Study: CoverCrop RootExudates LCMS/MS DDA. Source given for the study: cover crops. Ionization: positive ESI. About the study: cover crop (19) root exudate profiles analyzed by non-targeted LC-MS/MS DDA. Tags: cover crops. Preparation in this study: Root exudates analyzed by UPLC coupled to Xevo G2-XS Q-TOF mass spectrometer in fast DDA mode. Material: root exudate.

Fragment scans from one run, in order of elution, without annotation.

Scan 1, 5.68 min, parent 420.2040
strong (>30%): 277.073 277.065 247.099 207.065 189.056 149.023
medium (5-30%): 412.782 385.194 380.152 380.095 380.071 379.178 379.106 363.110 361.160 359.188 328.167 321.223 320.228 312.268 306.100 305.073 288.151 280.953 275.200 244.136 224.131 191.069 181.049 158.926 149.102 149.034 131.068 121.025 119.087 112.117

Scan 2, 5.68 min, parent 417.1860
strong (>30%): 337.246 238.143 100.113
medium (5-30%): 417.181 395.702 393.214 338.257 319.104 318.105 291.110 290.171 290.109 276.140 261.103 256.178 239.156 239.148 238.155 210.160 210.150 131.092 131.075 121.091 112.115 111.120 101.117 100.119 100.039 83.085 69.072
weak (<5%): 318.183 291.174 275.070 168.101

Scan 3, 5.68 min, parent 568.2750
strong (>30%): 560.443 552.204 551.218 546.280 518.843 486.183 462.826 418.280 418.074 413.135 265.117
medium (5-30%): 557.596 539.352 527.702 441.212 437.363 402.977 390.074 317.671 264.196 259.074 255.022 209.117 159.157

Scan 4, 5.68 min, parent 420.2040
strong (>30%): 277.070 247.096 207.067 189.055 149.024
medium (5-30%): 407.389 402.308 402.249 384.197 382.156 380.207 377.238 375.072 360.093 338.153 335.118 335.107 331.221 315.097 306.980 278.144 278.058 277.219 258.992 251.120 247.119 211.103 207.075 201.194 189.062 186.105 179.034 176.107 165.106 114.094 112.115

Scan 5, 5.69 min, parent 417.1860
strong (>30%): 337.248 238.146 210.152 100.112
medium (5-30%): 395.723 395.202 349.184 318.109 291.123 290.115 231.118 179.999 112.112 111.117 101.112 89.059 83.088 69.069
weak (<5%): 367.130 357.203 336.224 319.112 306.201 291.142 259.095 239.148 238.215 237.137 194.075 131.075 121.096 100.040 81.078

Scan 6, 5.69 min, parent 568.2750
strong (>30%): 560.894 548.121 524.259 471.243 449.325 443.328 435.729 420.737 401.243 397.258 337.238 336.249 325.222 296.156 247.185 184.203 155.096
medium (5-30%): 552.173 546.307 443.907 438.167 431.953 417.168 396.331 367.724 346.989 329.004 277.187

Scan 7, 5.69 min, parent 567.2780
strong (>30%): 556.470 545.295 538.795 538.301 538.287 475.272

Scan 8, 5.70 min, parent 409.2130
strong (>30%): 391.190 374.278 373.247 373.217 367.093 298.129 285.137 284.068 278.062 274.166 229.103 221.130 189.051 112.111 100.117 99.051
medium (5-30%): 391.237 366.224 364.172 343.241 338.201 332.143 296.064 294.186 265.111 264.941 259.851 245.167 243.176 208.175 200.113 197.177 149.139 121.099 114.079 89.057

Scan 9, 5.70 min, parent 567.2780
strong (>30%): 558.771 550.432 550.263 550.188 546.332 538.284 532.189 528.044 511.879 485.160 455.294 454.252 449.309 448.115 431.834 424.138 417.208 408.174 342.263 323.249 322.032 313.104 311.172 213.087 196.167

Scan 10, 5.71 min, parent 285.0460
strong (>30%): 229.088 225.055 137.024
medium (5-30%): 270.064 270.050 268.203 267.065 257.082 253.064 253.051 252.040 242.058 241.089 230.094 226.074 226.060 214.061 197.057 176.050 175.043 163.045 148.055 121.068
weak (<5%): 267.080 258.094 257.095 257.072 242.071 227.037 214.073 211.077 197.067 149.021 119.057 109.102 81.040

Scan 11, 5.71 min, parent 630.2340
strong (>30%): 624.748 621.377 613.285 607.773 591.958 586.266 574.982 563.279 552.345 532.635 532.473 529.950 501.746 498.220 481.175 480.163 469.169 453.248 437.133 424.127 422.974 421.264 420.748 419.234 411.294 408.294 378.046 370.124 324.172 289.158 234.124 231.920 185.094 184.139

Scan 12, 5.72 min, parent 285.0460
strong (>30%): 229.086 225.055 137.024
medium (5-30%): 267.075 257.082 253.049 252.045 242.056 230.094 226.060 214.065 197.060 175.039 138.027 121.065 119.054
weak (<5%): 270.062 270.052 268.212 267.060 241.091 227.048 227.037 224.046 213.055 211.073 200.049 176.042 169.062 151.042 149.067 148.049 147.042 123.042 119.046 107.049

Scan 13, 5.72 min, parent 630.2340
strong (>30%): 613.380 604.418 599.786 598.721 595.337 595.287 594.942 594.230 587.390 582.186 578.797 573.745 547.850 539.577 482.738 476.232 471.151 469.238 444.657 436.130 427.026 423.273 423.166 391.192 385.660 367.694 361.197 355.221 353.181 347.049 325.217 223.077 173.068 83.093

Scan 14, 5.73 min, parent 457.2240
strong (>30%): 397.139 378.213 367.117 347.145 340.114 337.257 337.118 311.175 307.105 286.089 257.106 171.111 114.090
medium (5-30%): 440.291 438.060 399.430 394.266 385.268 367.095 352.213 336.225 331.972 314.107 265.102 257.152 249.102 235.149 216.114 201.958 149.028 147.102 143.100 103.083 101.126

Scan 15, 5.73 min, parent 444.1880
strong (>30%): 401.208 234.112
medium (5-30%): 402.211 235.111 173.098 135.078
weak (<5%): 402.230 284.182 235.123 233.202 161.101 147.089 147.079 132.058 117.075 112.052

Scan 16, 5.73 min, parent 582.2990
strong (>30%): 582.320
medium (5-30%): 581.813
weak (<5%): 582.418 582.394 582.377 582.248

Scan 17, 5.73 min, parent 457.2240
strong (>30%): 453.659 448.790 427.153 414.298 407.684 399.153 397.142 378.234 378.222 340.085 333.280 323.155 307.102 304.156 234.115 207.066 204.072 175.054 149.070
medium (5-30%): 439.243 439.155 436.687 418.276 417.233 412.174 389.684 381.141 358.214 277.078 208.110 205.152 191.152 174.118 112.117 103.038 101.121

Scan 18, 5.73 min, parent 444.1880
strong (>30%): 401.206 234.114
medium (5-30%): 235.116 173.097
weak (<5%): 402.225 402.208 401.234 235.126 161.101 145.104 135.081 117.065

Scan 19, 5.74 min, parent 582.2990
strong (>30%): 582.321
weak (<5%): 582.401 581.811

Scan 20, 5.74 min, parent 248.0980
strong (>30%): 166.050 149.024
medium (5-30%): 123.044 121.028 105.034 79.055
weak (<5%): 150.031 121.035 77.038

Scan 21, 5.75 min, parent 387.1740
strong (>30%): 125.094 125.059 97.101
medium (5-30%): 387.177 378.264 369.221 346.190 346.175 331.185 306.218 288.197 228.126 227.122 218.108 210.106 186.085 171.113 171.102 165.130 151.041 125.016 118.089 115.083 97.065 83.085 79.055 69.071
weak (<5%): 367.027 222.098 221.074 217.106 198.150 172.108 148.003 124.084 77.036

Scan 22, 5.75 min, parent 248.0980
strong (>30%): 166.050 149.023
medium (5-30%): 123.045 121.029 105.034 79.054
weak (<5%): 167.058 150.029 148.041 77.041

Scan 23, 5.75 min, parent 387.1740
strong (>30%): 125.095 125.059 97.103
medium (5-30%): 370.280 351.203 347.195 346.176 342.136 341.234 316.099 311.084 293.159 288.085 287.811 245.160 235.156 227.181 223.174 211.105 203.013 189.072 171.099 160.081 153.093 151.032 143.082 142.131 133.092 126.112 122.059 115.079 111.042 99.048 97.063 93.073 69.069

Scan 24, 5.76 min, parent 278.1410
strong (>30%): 261.199 201.047 162.092
medium (5-30%): 261.211 243.192 243.181 161.108 136.113
weak (<5%): 233.199 226.157 179.128 179.116 173.051 164.109 152.108 146.098 144.084 134.097

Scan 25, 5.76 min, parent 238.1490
strong (>30%): 223.137 138.092 111.080 110.097 93.070 83.086
medium (5-30%): 224.135 210.191 209.128 209.119 208.123 195.102 139.104 139.073 128.106 121.067 111.088 100.112 95.088 95.081 91.060 91.051 69.069 67.061 55.055
weak (<5%): 222.124 210.125 194.104 192.119 182.091 140.077 139.062 120.015 86.097 86.061 77.038

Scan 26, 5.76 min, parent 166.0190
strong (>30%): 149.023 121.034 121.025 84.961 79.055 77.036 65.038
medium (5-30%): 152.072 150.030 105.035 93.072 93.028 78.042 75.026 67.937
weak (<5%): 164.058 154.051 153.021 152.063 141.057 140.044 126.047 123.048 122.066 122.030 107.081 105.030 104.057 103.016 102.036 94.033 87.953 80.059 66.053

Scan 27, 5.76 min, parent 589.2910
strong (>30%): 561.317 560.310 554.441 543.150 526.342 516.115 400.186 338.118 254.068 184.077

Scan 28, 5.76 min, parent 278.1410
strong (>30%): 261.196 201.047 162.091
medium (5-30%): 244.169 243.184 161.108 136.111 134.096
weak (<5%): 233.203 226.167 226.157 179.117 173.051 164.114 148.114 146.102 146.093

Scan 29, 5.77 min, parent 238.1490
strong (>30%): 111.079 110.098 110.092 95.085 93.070 83.085
medium (5-30%): 225.151 223.143 223.129 222.126 210.131 196.115 182.097 175.156 139.086 139.073 139.013 138.096 138.087 128.109 120.010 111.103 111.091 103.054 100.114 98.095 95.073 94.073 91.054 86.100 86.094 84.089 79.058 69.069 55.060 55.053

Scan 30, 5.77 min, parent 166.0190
strong (>30%): 121.029 84.961
medium (5-30%): 149.023 122.032 103.019 93.073 79.053 77.038 67.936 65.042 65.037
weak (<5%): 150.027 149.057 140.050 139.052 131.087 124.086 121.081 105.036 104.019 92.059 91.056 91.048 84.938 78.049 75.018 55.055
